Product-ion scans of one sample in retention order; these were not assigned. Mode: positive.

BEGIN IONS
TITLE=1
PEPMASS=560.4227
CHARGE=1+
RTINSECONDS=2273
149.1216 6
194.0014 9
195.1196 5
205.1610 5
209.2297 4
222.1223 9
249.1405 5
307.2564 4
311.2726 7
403.4483 9
413.4290 6
428.1416 7
440.3488 5
441.4630 16
442.4364 8
445.1347 5
471.2641 9
473.3052 100
475.2603 7
475.9329 7
480.0642 5
483.7448 14
485.4280 9
497.4674 8
498.7993 5
500.4872 14
501.5135 56
502.5505 18
514.5912 6
515.4908 41
516.2639 8
518.4402 5
525.3556 5
541.4893 36
542.5370 69
543.4299 56
END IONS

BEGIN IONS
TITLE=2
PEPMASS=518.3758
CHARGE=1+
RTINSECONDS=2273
361.1926 67
417.2554 100
473.3175 50
END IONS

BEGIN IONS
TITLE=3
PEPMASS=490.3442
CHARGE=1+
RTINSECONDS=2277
157.1156 6
217.1861 4
254.1883 4
266.3180 11
269.7434 12
283.3426 4
318.6638 5
329.3607 5
364.1838 10
366.0293 10
367.3311 5
373.4505 7
395.2838 22
402.0034 6
405.1370 10
411.0509 12
415.4924 5
416.4288 6
417.9849 4
419.8527 5
426.4698 4
430.3519 14
431.8470 21
435.9387 4
445.4919 8
446.4352 7
454.2999 4
455.5272 7
460.5342 7
472.4911 100
473.4556 62
474.3772 10
481.5684 25
END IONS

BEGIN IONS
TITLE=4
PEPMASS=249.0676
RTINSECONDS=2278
118.1038 24
132.0467 100
161.0977 3
176.1153 9
205.0602 3
218.9942 4
231.1951 18
232.0490 4
END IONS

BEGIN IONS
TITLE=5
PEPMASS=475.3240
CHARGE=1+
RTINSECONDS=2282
305.1295 3
306.1329 6
307.1353 6
361.1935 11
362.1961 66
363.1990 100
418.2587 17
419.2618 51
475.3248 9
END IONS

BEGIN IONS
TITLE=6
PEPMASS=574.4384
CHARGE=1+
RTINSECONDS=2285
151.8365 8
212.1822 9
301.2044 56
302.0495 16
311.3773 53
373.2914 8
378.4286 15
398.4497 7
404.3423 8
411.6787 14
427.3965 16
432.3693 14
444.4157 8
455.4983 16
463.3711 9
473.2880 49
474.5217 14
475.4717 25
487.2339 11
489.1193 21
491.3593 16
497.4955 27
499.6538 8
514.7164 33
515.5013 13
517.4003 19
518.4100 10
528.8428 18
529.4606 66
539.8752 9
543.1520 10
543.9575 19
555.5220 48
556.5663 78
557.4756 100
563.1132 8
END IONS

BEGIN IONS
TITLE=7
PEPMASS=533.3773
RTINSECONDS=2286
311.2029 4
417.1947 5
429.3188 4
431.3906 3
448.4142 4
451.4007 4
459.2574 14
473.4577 100
474.4103 36
475.4000 7
477.4030 5
487.5550 3
489.3028 6
498.4206 6
508.8244 3
515.5608 36
516.5792 10
END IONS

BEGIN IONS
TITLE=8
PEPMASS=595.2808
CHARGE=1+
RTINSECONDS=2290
239.2314 43
322.0622 38
576.4550 6
577.7256 34
578.3607 100
END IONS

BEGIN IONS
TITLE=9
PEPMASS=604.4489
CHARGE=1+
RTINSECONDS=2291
132.0787 100
277.9909 4
298.8394 5
473.4952 27
492.5382 5
515.4886 4
516.4059 4
519.1868 4
545.1841 3
546.4275 6
554.8110 4
586.5888 35
587.6135 19
602.3780 3
END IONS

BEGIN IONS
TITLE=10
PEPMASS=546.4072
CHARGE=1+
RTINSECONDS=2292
154.0880 3
206.9286 3
209.2246 3
265.2551 4
341.1961 3
399.4193 4
415.4237 5
426.1013 5
461.1395 6
462.0440 4
464.4739 3
473.3926 100
485.4608 4
487.0183 8
488.5531 6
489.5184 5
501.4011 4
503.1920 6
504.3783 6
511.1526 10
520.8760 6
527.6580 11
528.4482 17
529.3910 58
538.2527 10
END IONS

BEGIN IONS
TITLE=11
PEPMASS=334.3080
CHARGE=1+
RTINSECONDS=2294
121.0226 15
122.0881 24
134.0502 10
137.0291 28
178.0853 7
182.1591 19
194.2117 19
203.2385 89
207.1857 21
210.9258 33
220.2780 12
239.0720 20
250.0045 34
257.2667 16
275.1852 11
290.0975 25
292.2258 34
316.3683 100
316.9702 38
END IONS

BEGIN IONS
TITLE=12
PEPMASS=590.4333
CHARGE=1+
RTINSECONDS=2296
308.3798 4
309.1852 5
354.3741 4
371.4391 3
395.3199 15
441.5082 4
449.4925 5
458.3115 4
459.4773 7
465.5239 3
476.5458 5
483.4763 8
488.4697 6
505.2620 4
506.3318 15
509.5315 4
517.3811 6
527.3065 5
529.0158 7
530.5545 4
531.5292 4
533.6152 5
544.6824 9
545.7123 3
546.3667 17
547.2158 3
553.9573 4
561.3797 5
572.5169 73
573.6271 100
574.6595 10
582.4380 7
END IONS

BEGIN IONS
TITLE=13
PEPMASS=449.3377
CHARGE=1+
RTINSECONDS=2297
94.9034 49
109.1005 65
123.1160 100
137.1670 47
200.0807 61
211.2093 56
272.7791 59
285.0745 61
352.7069 59
403.4592 49
431.3933 48
431.4248 48
END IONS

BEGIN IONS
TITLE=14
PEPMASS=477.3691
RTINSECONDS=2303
102.0936 8
123.0444 8
128.9341 3
165.1170 4
207.1074 4
240.1509 5
269.1626 4
309.2644 5
317.9507 7
323.3439 3
333.2261 4
388.4296 5
392.2033 4
393.1305 7
403.4331 3
417.4029 12
418.2813 10
419.4118 14
420.3369 11
421.3594 19
431.4765 4
432.3430 8
434.0977 9
441.2663 11
447.0159 5
450.6830 6
459.4727 100
460.4160 28
461.5385 7
468.9063 7
END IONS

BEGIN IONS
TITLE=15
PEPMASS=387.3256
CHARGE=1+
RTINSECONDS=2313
173.0480 5
201.0876 100
202.0562 5
219.0839 8
261.1314 3
302.8635 4
331.3867 3
369.3991 26
370.3105 4
END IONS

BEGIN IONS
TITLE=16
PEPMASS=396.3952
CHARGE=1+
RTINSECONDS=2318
99.0802 25
107.9314 15
123.1171 33
128.9536 51
130.0853 30
191.0414 18
202.1638 15
282.3146 49
284.3322 100
378.3456 58
END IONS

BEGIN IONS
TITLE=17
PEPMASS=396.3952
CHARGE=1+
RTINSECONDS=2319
99.1202 4
109.0765 6
116.1035 4
125.1580 4
128.8535 4
130.0404 11
151.0602 6
167.0863 5
210.1751 4
227.0063 3
262.0940 4
278.1035 4
281.3014 4
282.3494 4
309.3778 6
310.6985 6
313.0267 5
333.1157 4
336.3770 14
338.3350 6
340.3972 12
350.4059 25
356.9361 3
360.3333 7
361.3783 3
364.3314 5
365.4175 6
368.4508 14
378.3717 100
379.4102 42
END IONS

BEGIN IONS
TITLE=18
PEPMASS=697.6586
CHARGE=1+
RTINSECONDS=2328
176.0908 9
183.9848 31
221.0975 10
228.0235 8
264.2876 17
265.2499 11
295.1617 10
323.3948 17
340.1311 9
347.2629 8
359.2999 8
360.3410 21
369.2542 8
378.4165 13
391.2959 9
433.8103 7
455.5197 8
518.7023 41
565.5764 12
567.7905 9
577.7057 8
578.6076 10
599.6610 80
600.7814 28
603.8104 9
612.3485 18
623.5641 11
637.5953 35
638.6613 19
639.7265 13
640.3584 9
653.3263 11
666.3555 17
671.4023 13
680.4474 100
681.4789 14
END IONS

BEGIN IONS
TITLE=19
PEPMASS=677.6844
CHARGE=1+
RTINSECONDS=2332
338.4031 47
339.3933 100
340.3873 50
END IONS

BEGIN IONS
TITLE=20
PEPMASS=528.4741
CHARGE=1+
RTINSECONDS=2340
134.9675 10
142.9269 6
151.0556 6
277.1406 8
291.3274 6
339.1074 6
347.2843 7
355.0832 7
356.9327 6
375.1438 15
389.3675 7
398.2078 7
401.2539 12
439.1115 7
443.5022 15
444.8626 8
451.3011 7
454.2371 6
455.4346 15
456.3337 8
465.5279 10
468.3916 14
469.2665 7
470.4201 33
472.3420 18
473.3591 44
474.4856 10
483.4977 9
493.4756 17
498.0108 6
500.4574 8
505.3020 13
510.5055 91
511.4096 100
519.8248 20
520.4703 20
END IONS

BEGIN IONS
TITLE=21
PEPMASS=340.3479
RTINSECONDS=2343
270.2810 4
303.3357 5
304.3802 14
305.3579 49
322.3789 21
323.3649 100
END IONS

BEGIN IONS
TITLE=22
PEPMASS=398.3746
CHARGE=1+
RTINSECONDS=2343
102.9936 31
128.0698 58
128.9539 44
150.8587 35
218.8227 33
220.2626 37
328.8087 32
380.3847 100
END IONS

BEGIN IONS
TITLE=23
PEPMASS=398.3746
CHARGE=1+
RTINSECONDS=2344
86.0797 3
128.0727 13
141.1598 9
152.0840 5
165.1519 3
199.1156 8
253.2814 7
284.2777 4
296.2258 4
299.2554 48
300.2184 4
312.7311 4
314.1012 5
321.2199 5
325.3177 4
334.3285 6
339.6781 5
346.2674 4
354.2617 4
356.4283 13
362.2981 5
366.4442 5
370.4044 4
380.4620 100
381.4435 39
END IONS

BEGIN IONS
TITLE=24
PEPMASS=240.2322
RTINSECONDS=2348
86.0573 5
95.0524 3
97.0710 4
109.1196 6
110.1056 4
114.0726 11
123.0831 4
128.0808 7
135.0155 3
136.0920 11
137.1289 4
141.1405 13
154.0723 5
164.1780 9
170.1465 8
179.1831 4
180.2292 11
181.1511 28
182.1988 9
194.1606 13
195.1504 13
198.1809 4
205.1708 44
207.1846 4
212.1649 7
222.1325 27
223.2632 100
END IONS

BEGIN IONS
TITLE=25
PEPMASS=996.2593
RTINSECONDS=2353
340.0518 12
622.3209 100
640.3496 48
911.7332 4
978.8290 4
979.4964 5
END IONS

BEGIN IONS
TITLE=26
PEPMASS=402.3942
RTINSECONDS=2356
71.1034 10
95.1128 3
97.0495 12
99.1263 5
109.0900 4
111.0940 6
113.0605 10
114.9992 100
127.1660 4
139.1792 9
151.0560 4
153.0809 3
197.1425 5
283.3182 28
284.2066 6
297.1556 9
304.3438 3
317.0207 3
317.9903 6
319.3023 4
325.0069 6
332.3153 3
333.2865 3
341.9327 7
344.4029 6
345.0346 3
347.2681 6
359.3474 3
366.3997 5
372.1813 3
374.4625 4
384.2717 30
385.2810 50
END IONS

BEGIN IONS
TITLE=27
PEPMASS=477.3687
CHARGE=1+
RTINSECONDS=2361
102.0835 8
137.0836 3
165.0434 4
181.1779 3
192.9467 4
204.0831 3
205.1818 3
261.2990 3
293.1736 6
307.3423 4
359.3712 3
388.4475 5
389.4786 4
393.2226 3
416.4366 3
417.3455 7
419.3889 10
421.3905 10
432.4339 4
433.4120 4
441.5345 6
443.9664 4
445.3998 3
449.6501 4
459.5321 100
460.4769 32
END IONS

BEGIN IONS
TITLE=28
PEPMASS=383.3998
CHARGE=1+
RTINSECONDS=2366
125.0102 4
126.0908 3
137.0076 4
139.0345 3
153.0994 4
201.1376 6
257.1433 9
262.0931 3
270.2880 4
271.1696 6
281.2503 14
282.2632 4
294.1061 4
298.2647 10
299.1938 15
303.3421 3
309.2459 6
313.3346 3
322.2336 5
323.2479 25
324.3377 12
325.2091 4
326.2345 6
327.1296 5
337.3549 3
339.3547 3
341.2613 5
349.3199 7
353.2809 5
356.3335 3
365.3452 100
366.3909 28
END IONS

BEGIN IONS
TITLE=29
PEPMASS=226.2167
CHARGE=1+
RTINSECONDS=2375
115.8570 3
126.0654 9
138.0397 8
140.0775 17
148.1344 8
152.9983 9
154.1750 14
155.1872 6
166.1938 93
167.1662 39
168.1790 8
169.0303 7
173.1519 9
180.1612 11
184.0956 15
192.2404 10
198.2107 21
208.2543 100
209.1783 53
210.0652 7
END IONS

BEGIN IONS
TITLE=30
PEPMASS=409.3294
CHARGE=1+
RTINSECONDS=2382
109.1256 4
111.0347 6
123.1182 6
125.0584 5
137.1249 6
151.1800 13
156.9560 3
165.2071 4
249.2780 6
267.2843 3
297.1870 8
335.3180 5
349.3941 11
351.3495 3
353.3393 9
363.4196 5
379.4285 3
391.4088 100
392.4419 8
END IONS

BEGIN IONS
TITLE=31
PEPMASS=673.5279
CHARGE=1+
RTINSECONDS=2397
184.0103 100
617.3698 12
655.6057 16
END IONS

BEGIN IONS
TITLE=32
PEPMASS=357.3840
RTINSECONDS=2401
113.0774 4
125.0950 5
151.1045 3
209.1079 5
244.1476 4
272.2339 3
273.2482 4
283.3543 12
312.3642 100
313.0931 5
314.3597 5
325.3378 4
339.3352 14
340.3142 8
END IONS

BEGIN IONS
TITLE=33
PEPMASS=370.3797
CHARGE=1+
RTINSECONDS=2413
128.9816 5
147.0371 7
241.1834 10
259.1547 28
268.2958 11
281.0995 4
282.0885 4
283.1005 13
301.1800 10
311.2414 4
353.3544 100
354.3082 3
355.1175 14
END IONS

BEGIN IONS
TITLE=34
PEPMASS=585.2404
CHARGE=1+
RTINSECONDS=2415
211.1704 25
340.0463 12
566.6370 5
568.1913 100
END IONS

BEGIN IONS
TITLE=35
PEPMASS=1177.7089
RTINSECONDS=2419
884.7455 16
885.7128 43
886.7326 100
1159.8142 6
END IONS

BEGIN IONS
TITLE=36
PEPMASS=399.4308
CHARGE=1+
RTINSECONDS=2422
111.0698 4
129.0022 8
198.9928 19
231.1276 5
255.1582 53
273.1710 15
299.1353 100
300.2556 7
311.3203 7
325.3431 4
339.2716 6
351.1733 3
353.2812 8
354.2229 4
356.3761 4
367.3362 4
369.4504 5
381.2318 29
382.3666 9
END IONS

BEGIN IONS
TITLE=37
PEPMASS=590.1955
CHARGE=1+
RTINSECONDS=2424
262.1835 4
293.1546 5
344.1212 4
361.2522 3
375.4465 4
427.5239 4
449.4860 8
461.4038 4
471.5522 6
485.3352 4
486.8396 4
513.5327 4
523.9293 4
527.5969 3
529.4745 6
530.4603 9
532.5795 6
543.7628 3
548.3079 4
554.2709 6
571.6519 23
572.6849 44
573.5729 100
581.0318 20
582.0308 3
END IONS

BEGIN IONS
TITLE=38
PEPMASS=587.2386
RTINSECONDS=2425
211.1472 23
212.1791 5
213.1570 4
340.1383 4
342.0825 13
525.3915 3
568.5920 4
569.6590 32
570.2803 100
END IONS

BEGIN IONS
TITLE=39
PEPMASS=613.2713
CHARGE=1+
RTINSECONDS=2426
153.9306 13
283.2645 17
294.2595 18
301.1011 22
314.2883 21
319.2125 12
355.2740 49
356.0637 20
357.2072 40
358.1768 47
375.7759 23
383.2319 16
423.2496 13
449.4948 19
458.4240 13
467.5010 22
473.4225 15
479.3255 18
489.5844 14
510.8658 25
521.4008 17
528.3844 23
551.4944 14
553.4080 49
555.5396 72
557.3648 37
561.5341 21
567.4827 21
569.4662 17
571.7111 13
577.7378 33
591.5483 33
594.5385 21
595.4788 100
596.5490 58
604.9001 44
END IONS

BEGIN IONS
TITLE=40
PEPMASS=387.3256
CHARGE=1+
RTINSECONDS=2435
173.1084 9
201.0971 100
219.1703 5
331.1724 15
END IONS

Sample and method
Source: Homo sapiens
MS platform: LTQ Orbitrap Velos
Time: 48 h
Treatment: mock infection (no virus)
Material: primary lung fibroblasts
Method: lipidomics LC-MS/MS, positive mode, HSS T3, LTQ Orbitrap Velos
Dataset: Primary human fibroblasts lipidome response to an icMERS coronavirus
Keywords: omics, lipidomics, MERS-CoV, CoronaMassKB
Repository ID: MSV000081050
